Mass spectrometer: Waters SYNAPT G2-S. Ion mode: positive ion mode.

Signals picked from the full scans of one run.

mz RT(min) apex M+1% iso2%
171.149 13.53 1.9e2 - -
331.212 13.54 1.3e2 - -
513.309 13.55 1.3e2 - -
331.718 13.55 1.3e2 - -
325.210 13.55 1.5e2 - -
125.107 13.55 1.4e2 - -
167.154 13.56 2.8e2 - -
279.093 13.56 1.6e2 - -
448.254 13.56 2.5e2 - -
187.126 13.56 2.1e2 - -
157.974 13.57 1.7e2 - -
194.116 13.57 1.8e2 - -
308.706 13.57 1.4e2 - -
199.180 13.58 1.4e2 - -
171.113 13.60 2.2e2 - -
301.282 13.60 2.2e2 - -
240.232 13.60 1.7e2 - -
139.124 13.61 1.9e2 - -
325.217 13.61 1.4e2 - -
279.092 13.63 2.0e2 - -
192.159 13.63 1.8e2 - -
534.251 13.64 1.4e2 - -
256.965 13.65 2.9e2 - -
150.113 13.66 1.5e2 - -
492.285 13.67 2.0e2 - -
194.118 13.67 2.0e2 - -
104.992 13.67 1.5e2 - -
447.269 13.67 2.3e2 - -
448.249 13.67 1.5e2 - -
171.149 13.70 2.2e2 - -
167.155 13.71 2.7e2 - -
514.291 13.71 1.7e2 - -
240.233 13.73 3.1e2 - -
129.102 13.73 1.9e2 - -
175.626 13.73 1.8e2 - -
446.268 13.73 3.0e2 - -
240.228 13.73 1.5e2 - -
513.312 13.74 1.5e2 - -
313.238 13.74 1.5e2 - -
448.254 13.75 1.7e2 - -
394.292 13.75 1.4e2 - -
331.213 13.75 2.0e2 - -
230.248 13.75 1.3e2 - -
446.269 13.76 3.0e2 - -
447.266 13.76 1.9e2 - -
279.092 13.76 1.9e2 - -
492.279 13.76 1.5e2 - -
325.211 13.77 1.7e2 - -
477.262 13.77 2.2e2 - -
199.180 13.78 1.8e2 - -
331.214 13.78 1.9e2 - -
129.102 13.80 2.6e2 - -
167.154 13.80 2.4e2 - -
240.232 13.81 2.8e2 - -
313.236 13.81 1.4e2 - -
124.024 13.81 1.4e2 - -
150.113 13.82 2.4e2 - -
175.623 13.82 1.4e2 - -
194.118 13.83 1.5e2 - -
158.011 13.84 2.7e2 - -
325.212 13.85 2.2e2 - -
167.155 13.85 2.2e2 - -
59.061 13.85 2.0e2 - -
199.180 13.85 1.7e2 - -
256.964 13.86 2.0e2 - -
448.261 13.86 1.8e2 - -
230.250 13.86 1.6e2 - -
301.287 13.87 1.6e2 - -
158.013 13.87 2.2e2 - -
331.214 13.87 1.4e2 - -
492.283 13.88 1.8e2 - -
491.285 13.88 2.4e2 - -
274.179 13.89 1.3e2 - -
313.237 13.89 1.4e2 - -
180.978 13.92 1.6e2 - -
448.253 13.93 2.1e2 - -
125.107 13.93 1.9e2 - -
194.117 13.93 1.8e2 - -
331.216 13.94 2.0e2 - -
156.077 13.94 1.6e2 - -
171.149 13.95 2.6e2 - -
59.061 13.95 1.6e2 - -
325.210 13.96 1.6e2 - -
230.249 13.96 1.4e2 - -
313.237 13.96 1.4e2 - -
129.102 13.96 2.1e2 - -
301.285 13.97 2.7e2 - -
229.050 13.97 1.5e2 - -
153.139 13.98 1.3e2 - -
279.093 13.98 2.6e2 - -
325.211 13.99 1.5e2 - -
199.181 14.00 2.3e2 - -
492.281 14.00 2.2e2 - -
448.258 14.00 2.2e2 - -
194.120 14.01 1.8e2 - -
230.247 14.01 1.6e2 - -
129.104 14.01 1.3e2 - -
331.212 14.02 2.5e2 - -
59.061 14.02 1.6e2 - -
156.076 14.02 1.4e2 - -
331.220 14.02 1.4e2 - -
89.071 14.03 1.7e2 - -
199.181 14.03 2.4e2 - -
331.713 14.04 1.4e2 - -
124.024 14.04 1.4e2 - -
229.049 14.04 1.9e2 - -
477.264 14.04 1.3e2 - -
279.093 14.04 2.2e2 - -
492.285 14.04 1.7e2 - -
187.125 14.05 1.4e2 - -
150.112 14.06 1.9e2 - -
139.123 14.06 2.5e2 - -
240.231 14.07 2.2e2 - -
171.111 14.08 2.0e2 - -
147.011 14.08 1.6e2 - -
129.102 14.08 1.9e2 - -
256.965 14.08 1.7e2 - -
448.252 14.08 1.5e2 - -
301.284 14.10 1.9e2 - -
187.126 14.10 1.3e2 - -
313.234 14.10 1.5e2 - -
139.123 14.11 1.9e2 - -
199.179 14.11 1.6e2 - -
446.270 14.14 1.6e2 - -
477.262 14.14 1.4e2 - -
167.154 14.16 2.6e2 - -
171.148 14.16 2.3e2 - -
279.096 14.16 1.4e2 - -
313.236 14.18 2.0e2 - -
558.319 14.18 1.6e2 - -
256.967 14.19 1.8e2 - -
448.253 14.19 2.1e2 - -
205.162 14.19 1.4e2 - -
129.102 14.19 1.9e2 - -
124.025 14.20 1.6e2 - -
325.211 14.22 1.6e2 - -
171.149 14.22 2.8e2 - -
167.152 14.23 2.5e2 - -
256.964 14.23 2.1e2 - -
187.125 14.23 1.6e2 - -
199.180 14.23 1.6e2 - -
447.267 14.23 1.5e2 - -
313.236 14.24 1.8e2 - -
149.023 14.24 1.7e2 - -
129.102 14.25 2.2e2 - -
171.114 14.25 1.7e2 - -
167.154 14.25 2.6e2 - -
279.092 14.25 2.0e2 - -
194.117 14.26 2.0e2 - -
187.127 14.26 1.4e2 - -
446.262 14.26 1.8e2 - -
147.011 14.26 1.7e2 - -
170.131 14.27 2.3e2 - -
129.103 14.28 1.9e2 - -
124.024 14.29 1.4e2 - -
240.231 14.30 1.9e2 - -
194.119 14.30 1.4e2 - -
230.246 14.30 1.3e2 - -
331.213 14.30 2.5e2 - -
139.123 14.30 2.9e2 - -
199.180 14.31 1.5e2 - -
150.112 14.32 2.1e2 - -
492.277 14.32 2.0e2 - -
167.153 14.32 1.8e2 - -
279.092 14.33 1.6e2 - -
279.096 14.36 2.6e2 - -
256.964 14.36 1.9e2 - -
199.181 14.37 1.6e2 - -
240.233 14.37 1.5e2 - -
448.254 14.38 2.8e2 - -
361.179 14.39 1.6e2 - -
301.285 14.39 3.1e2 - -
171.149 14.39 2.4e2 - -
205.162 14.40 1.9e2 - -
129.103 14.42 2.1e2 - -
388.177 14.43 1.4e2 - -
492.283 14.43 1.4e2 - -
325.213 14.43 1.9e2 - -
175.626 14.44 1.8e2 - -
274.181 14.45 1.7e2 - -
139.123 14.45 3.1e2 - -
171.112 14.45 1.8e2 - -
448.259 14.46 1.6e2 - -
448.252 14.46 1.7e2 - -
194.120 14.47 1.4e2 - -
256.966 14.49 1.4e2 - -
89.071 14.49 1.4e2 - -
229.050 14.50 1.3e2 - -
313.236 14.50 1.8e2 - -
175.626 14.51 1.6e2 - -
194.117 14.51 2.0e2 - -
325.211 14.52 2.0e2 - -
256.963 14.52 1.7e2 - -
492.283 14.52 2.6e2 - -
187.127 14.52 1.4e2 - -
125.107 14.52 1.6e2 - -
421.235 14.53 1.4e2 - -
477.262 14.53 1.4e2 - -
147.011 14.54 1.5e2 - -
150.112 14.54 1.4e2 - -
514.292 14.55 1.6e2 - -
139.123 14.55 2.6e2 - -
374.314 14.55 2.9e2 - -
448.253 14.58 2.3e2 - -
388.176 14.58 1.4e2 - -
198.160 14.58 1.4e2 - -
125.107 14.59 1.4e2 - -
331.213 14.60 2.3e2 - -
448.256 14.60 1.4e2 - -
205.162 14.61 1.4e2 - -
244.643 14.63 1.9e2 - -
240.232 14.63 2.1e2 - -
124.025 14.64 1.6e2 - -
279.091 14.66 1.9e2 - -
313.237 14.66 1.5e2 - -
448.258 14.66 2.1e2 - -
167.154 14.67 3.0e2 - -
291.140 14.68 2.8e2 - -
125.107 14.68 1.8e2 - -
463.245 14.68 1.7e2 - -
331.213 14.69 1.5e2 - -
129.102 14.69 2.1e2 - -
256.964 14.70 2.0e2 - -
171.113 14.71 2.2e2 - -
301.284 14.71 1.8e2 - -
150.113 14.71 1.5e2 - -
59.061 14.72 1.7e2 - -
447.267 14.72 1.6e2 - -
313.237 14.72 1.6e2 - -
262.982 14.72 1.3e2 - -
125.107 14.72 2.8e2 - -
158.014 14.72 2.8e2 - -
492.279 14.72 1.6e2 - -
448.255 14.73 2.1e2 - -
534.253 14.74 1.3e2 - -
421.236 14.75 1.4e2 - -
167.152 14.75 1.5e2 - -
448.251 14.76 1.7e2 - -
374.309 14.76 2.9e2 - -
331.213 14.76 2.1e2 - -
279.094 14.76 1.6e2 - -
157.975 14.77 1.4e2 - -
313.233 14.80 1.6e2 - -
240.234 14.82 2.0e2 - -
291.135 14.82 2.9e2 - -
171.150 14.83 2.0e2 - -
301.286 14.83 1.7e2 - -
256.966 14.83 1.9e2 - -
331.213 14.84 2.4e2 - -
325.214 14.86 2.1e2 - -
229.049 14.86 2.0e2 - -
331.716 14.86 1.4e2 - -
59.060 14.86 1.4e2 - -
463.244 14.86 1.9e2 - -
374.312 14.87 2.4e2 - -
491.286 14.87 1.7e2 - -
171.112 14.87 2.4e2 - -
274.178 14.87 1.5e2 - -
558.321 14.88 2.0e2 - -
448.250 14.88 1.9e2 - -
125.109 14.88 1.5e2 - -
180.978 14.88 1.4e2 - -
301.285 14.89 1.7e2 - -
156.078 14.89 1.8e2 - -
149.025 14.90 1.6e2 - -
448.258 14.90 1.4e2 - -
421.234 14.91 1.4e2 - -
256.964 14.92 2.3e2 - -
157.974 14.93 1.8e2 - -
198.160 14.93 1.4e2 - -
150.112 14.93 1.4e2 - -
205.163 14.95 1.6e2 - -
256.965 14.98 1.8e2 - -
175.626 14.99 1.5e2 - -
325.211 14.99 1.5e2 - -
198.159 15.02 1.6e2 - -
157.974 15.03 1.9e2 - -
447.264 15.04 1.8e2 - -
279.093 15.04 3.1e2 - -
513.310 15.04 1.5e2 - -
59.061 15.05 1.6e2 - -
194.119 15.07 1.3e2 - -
291.136 15.07 2.8e2 24 -
571.317 15.08 1.4e2 - -
256.965 15.09 2.1e2 - -
240.233 15.09 2.7e2 - -
149.024 15.09 1.8e2 - -
199.181 15.10 1.5e2 - -
492.280 15.10 1.8e2 - -
447.271 15.10 1.7e2 - -
104.071 15.10 1.4e2 - -
139.123 15.10 2.3e2 - -
194.116 15.10 1.5e2 - -
279.089 15.11 1.5e2 - -
513.310 15.12 1.4e2 - -
491.273 15.12 2.6e2 - -
342.719 15.12 1.3e2 - -
301.282 15.12 1.6e2 - -
170.128 15.13 3.0e2 - -
448.255 15.13 2.6e2 - -
125.108 15.13 1.8e2 - -
279.093 15.14 1.5e2 - -
301.285 15.14 1.5e2 - -
394.293 15.14 1.5e2 - -
446.261 15.14 1.8e2 - -
150.113 15.14 1.6e2 - -
167.154 15.14 3.0e2 - -
374.316 15.14 3.0e2 - -
331.211 15.15 2.6e2 40 -
291.138 15.16 3.1e2 - -
388.178 15.16 1.3e2 - -
240.231 15.17 2.1e2 - -
171.149 15.18 3.1e2 - -
491.282 15.19 2.7e2 - -
301.284 15.19 1.6e2 - -
171.113 15.20 2.2e2 - -
256.964 15.21 1.8e2 - -
374.313 15.22 2.5e2 - -
229.051 15.25 1.8e2 - -
142.035 15.25 1.3e2 - -
194.117 15.26 2.3e2 - -
513.310 15.26 1.9e2 - -
124.025 15.27 1.6e2 - -
331.218 15.27 1.9e2 - -
492.282 15.27 1.7e2 - -
240.232 15.27 2.4e2 - -
139.123 15.29 2.3e2 - -
175.626 15.30 1.6e2 - -
491.285 15.30 2.2e2 - -
125.107 15.30 1.8e2 - -
59.060 15.31 1.7e2 - -
129.102 15.31 2.0e2 - -
558.319 15.33 1.4e2 - -
448.245 15.33 1.4e2 - -
158.012 15.34 3.0e2 - -
125.108 15.34 2.4e2 - -
301.285 15.34 2.0e2 - -
279.093 15.34 2.6e2 - -
142.036 15.34 1.6e2 - -
313.236 15.35 1.7e2 - -
514.287 15.35 1.4e2 - -
150.112 15.36 1.6e2 - -
129.103 15.36 1.7e2 - -
447.268 15.37 1.5e2 - -
325.211 15.37 1.7e2 - -
205.163 15.37 1.7e2 - -
175.626 15.37 1.6e2 - -
256.965 15.37 2.7e2 - -
129.103 15.38 2.3e2 - -
446.273 15.38 2.3e2 - -
448.255 15.39 2.6e2 - -
147.011 15.39 1.6e2 - -
331.215 15.40 2.4e2 - -
194.117 15.40 1.4e2 - -
513.312 15.41 1.6e2 - -
125.108 15.43 1.6e2 - -
171.112 15.43 1.5e2 - -
129.103 15.47 2.5e2 - -
240.233 15.47 2.1e2 - -
194.117 15.48 2.3e2 - -
150.114 15.48 1.7e2 - -
199.181 15.48 1.3e2 - -
448.252 15.48 1.8e2 - -
301.282 15.48 1.3e2 - -
313.236 15.50 1.8e2 - -
446.265 15.50 3.0e2 - -
124.024 15.50 2.8e2 - -
492.280 15.50 2.2e2 - -
256.965 15.50 1.7e2 - -
171.151 15.51 1.7e2 - -
388.180 15.52 1.4e2 - -
199.180 15.52 1.9e2 - -
447.247 15.53 2.5e2 - -
313.237 15.54 1.5e2 - -
167.154 15.54 3.1e2 - -
279.092 15.55 1.8e2 - -
262.980 15.55 1.7e2 - -
125.107 15.56 1.4e2 - -
240.231 15.56 2.7e2 - -
205.161 15.56 1.5e2 - -
124.024 15.57 2.5e2 - -
301.286 15.57 1.9e2 - -
301.281 15.58 2.2e2 - -
150.112 15.58 2.1e2 - -
139.123 15.59 2.4e2 - -
187.127 15.60 1.4e2 - -
240.231 15.60 1.8e2 - -
59.060 15.60 1.5e2 - -
194.118 15.60 2.4e2 - -
142.035 15.62 1.9e2 - -
205.162 15.62 1.4e2 - -
534.255 15.62 1.4e2 - -
124.024 15.62 2.3e2 - -
150.113 15.63 2.5e2 - -
240.232 15.63 2.0e2 - -
331.217 15.63 2.2e2 - -
180.979 15.64 1.4e2 - -
147.011 15.65 1.4e2 - -
187.125 15.65 1.3e2 - -
175.626 15.69 2.6e2 - -
